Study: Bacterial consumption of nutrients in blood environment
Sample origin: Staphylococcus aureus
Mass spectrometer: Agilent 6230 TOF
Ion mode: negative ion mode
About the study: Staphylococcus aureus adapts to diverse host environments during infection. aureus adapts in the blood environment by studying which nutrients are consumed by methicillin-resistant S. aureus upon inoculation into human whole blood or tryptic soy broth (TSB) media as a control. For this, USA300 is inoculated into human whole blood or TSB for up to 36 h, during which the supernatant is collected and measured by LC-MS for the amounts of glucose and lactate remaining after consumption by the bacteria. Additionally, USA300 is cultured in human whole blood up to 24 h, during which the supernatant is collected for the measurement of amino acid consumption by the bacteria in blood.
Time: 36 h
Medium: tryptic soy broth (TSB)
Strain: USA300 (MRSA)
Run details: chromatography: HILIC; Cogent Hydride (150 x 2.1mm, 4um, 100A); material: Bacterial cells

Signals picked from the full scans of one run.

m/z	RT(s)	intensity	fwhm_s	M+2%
1035.793	12	6.1e3	8	-
138.858	18	8.5e3	12	-
111.861	19	6.1e3	7	-
194.909	28	6.3e3	20	-
204.970	30	5.8e3	18	-
239.084	32	6.1e3	6	-
1037.980	33	7.9e3	35	-
400.945	35	9.0e3	24	-
286.916	41	5.9e3	7	-
226.016	45	5.2e4	7	-
293.047	45	4.9e4	5	-
231.030	45	4.6e4	5	-
377.070	45	4.2e4	5	-
309.043	45	3.6e4	5	-
253.016	45	3.5e4	5	-
114.933	45	1.9e4	8	-
331.105	45	1.2e4	4	-
337.035	45	8.8e3	9	-
311.033	45	5.9e3	7	-
201.021	46	5.0e4	6	-
1108.009	46	4.8e4	6	36
172.990	46	3.1e4	6	-
291.067	46	2.0e4	6	-
363.037	46	1.8e4	6	-
212.001	46	1.6e4	6	-
503.036	46	1.5e4	5	51
383.058	46	1.5e4	6	-
349.026	46	1.1e4	8	-
243.066	46	1.1e4	5	-
1138.019	46	1.0e4	5	-
154.973	46	9.0e3	14	-
1124.004	46	8.7e3	6	-
198.988	46	8.3e3	5	-
452.055	46	7.1e3	8	-
295.943	46	6.3e3	6	-
312.024	46	6.2e3	7	-
192.963	46	6.0e3	4	-
518.090	47	3.1e4	7	19
254.964	47	2.2e4	5	-
261.009	47	1.6e4	7	-
246.997	47	1.3e4	9	-
392.005	47	1.3e4	7	-
276.894	47	1.3e4	4	-
550.115	47	1.2e4	6	-
316.735	47	1.1e4	4	-
270.985	47	1.0e4	9	-
384.061	47	9.8e3	4	-
495.096	47	9.8e3	6	-
449.069	47	9.6e3	5	-
252.946	47	8.8e3	6	-
663.478	47	8.1e3	4	-
182.016	47	7.1e3	7	-
385.061	47	6.8e3	4	-
433.042	47	6.1e3	7	-
216.928	47	6.0e3	4	-
79.957	48	2.6e4	8	-
637.148	48	2.6e4	7	24
276.050	48	1.3e4	7	-
324.052	48	1.0e4	8	-
349.874	48	9.8e3	6	-
365.039	48	6.5e3	9	-
627.106	48	6.5e3	4	-
170.942	49	4.4e4	9	-
1158.987	49	3.9e4	15	19
153.018	49	3.4e4	7	-
200.953	49	2.8e4	7	-
290.069	49	2.7e4	8	-
270.749	49	2.3e4	4	-
268.751	49	1.9e4	5	-
214.968	49	1.7e4	8	-
219.992	49	1.6e4	8	-
401.033	49	1.4e4	8	-
171.008	49	1.4e4	10	-
341.030	49	1.1e4	8	-
373.039	49	7.5e3	5	-
443.903	49	6.5e3	7	-
424.084	50	1.8e4	7	-
274.993	50	1.5e4	8	-
249.966	50	1.2e4	4	-
357.010	50	1.1e4	7	-
279.059	50	1.1e4	8	-
280.992	50	9.8e3	7	-
143.911	50	7.6e3	12	-
797.248	50	7.3e3	6	-
198.817	50	6.9e3	6	-
216.791	50	6.5e3	14	-
445.896	50	5.8e3	8	-
241.758	51	3.6e4	11	-
229.963	51	3.1e4	6	-
232.975	51	2.6e4	5	-
286.004	51	2.0e4	8	-
239.759	51	1.8e4	12	-
344.011	51	1.6e4	8	-
303.885	51	1.6e4	11	-
141.919	51	1.3e4	13	-
255.994	51	1.2e4	9	-
245.757	51	1.1e4	9	-
218.788	51	9.9e3	13	-
285.706	51	8.5e3	6	-
410.069	51	8.3e3	8	-
314.998	51	6.8e3	7	-
287.704	51	6.3e3	7	-
176.822	52	4.1e4	7	-
999.920	52	3.6e4	13	93
480.959	52	3.3e4	9	-
287.985	52	3.3e4	6	-
243.757	52	3.0e4	9	-
194.995	52	2.5e4	7	-
180.981	52	2.4e4	9	-
201.807	52	1.8e4	10	-
300.011	52	1.8e4	8	-
525.131	52	1.7e4	7	-
398.033	52	1.5e4	8	-
219.001	52	1.4e4	10	-
196.987	52	1.2e4	6	-
237.009	52	9.9e3	6	-
213.012	52	9.6e3	7	-
360.007	52	9.5e3	8	-
445.733	52	8.1e3	10	-
539.111	52	7.9e3	8	-
1101.840	52	7.8e3	9	-
295.042	52	7.8e3	9	-
498.101	52	7.8e3	6	-
278.033	52	7.6e3	9	-
194.909	52	7.6e3	8	-
325.963	52	7.5e3	9	-
248.030	52	7.5e3	5	-
192.911	52	7.4e3	7	-
382.035	52	6.9e3	5	-
264.018	52	6.3e3	11	-
311.000	53	4.5e4	6	-
279.018	53	2.1e4	8	-
226.759	53	2.1e4	12	-
332.010	53	1.5e4	5	-
317.996	53	1.4e4	5	-
210.991	53	8.6e3	14	-
211.789	53	6.6e3	6	-
264.942	54	1.1e4	15	-
1099.838	54	9.3e3	10	-
1037.998	54	7.4e3	21	-
220.766	55	4.9e4	13	-
257.732	55	1.7e4	13	-
300.970	55	1.6e4	4	-
447.732	55	6.1e3	11	-
202.965	55	6.0e3	7	-
261.728	55	6.0e3	13	-
272.933	56	4.7e4	9	-
303.679	56	1.9e4	12	-
259.730	56	1.6e4	13	-
301.681	56	1.6e4	13	-
249.963	56	1.2e4	17	-
381.013	56	1.1e4	9	-
305.678	56	1.1e4	11	-
467.989	56	7.2e3	13	-
255.735	56	6.1e3	12	-
308.910	57	2.1e4	10	44
363.024	57	6.1e3	10	-
213.783	58	2.0e4	15	-
309.986	58	1.8e4	11	-
215.780	58	1.2e4	16	-
333.850	58	7.4e3	7	-
225.006	58	6.6e3	10	-
335.851	58	6.5e3	7	-
402.995	59	1.8e4	9	-
671.267	59	6.5e3	4	-
565.005	60	1.6e4	7	-
423.325	60	9.6e3	5	-
248.036	60	7.1e3	6	-
598.995	60	6.6e3	8	-
230.967	61	2.5e4	10	-
412.002	61	2.4e4	11	-
390.990	61	1.4e4	9	-
232.969	61	1.1e4	8	-
71.013	61	6.7e3	5	-
433.089	61	5.9e3	9	-
209.807	62	4.3e4	7	54
207.811	62	3.3e4	7	-
409.021	62	3.0e4	4	-
411.020	62	2.1e4	6	-
175.838	62	1.7e4	9	-
257.131	62	1.0e4	4	-
255.062	62	7.3e3	5	-
210.075	63	3.7e4	4	-
173.840	63	2.0e4	11	-
354.182	63	1.9e4	4	-
312.100	63	1.3e4	4	-
176.012	63	1.2e4	7	-
218.964	63	8.7e3	9	-
170.847	63	7.4e3	9	-
329.151	64	4.2e4	4	-
169.833	64	2.5e4	10	-
410.219	64	2.4e4	4	-
193.085	64	2.4e4	4	-
242.138	64	2.2e4	3	-
167.835	64	1.9e4	10	-
171.832	64	1.7e4	9	-
137.023	65	3.9e4	4	-
201.801	65	1.6e4	8	-
163.039	65	1.2e4	5	-
314.114	66	5.0e4	5	-
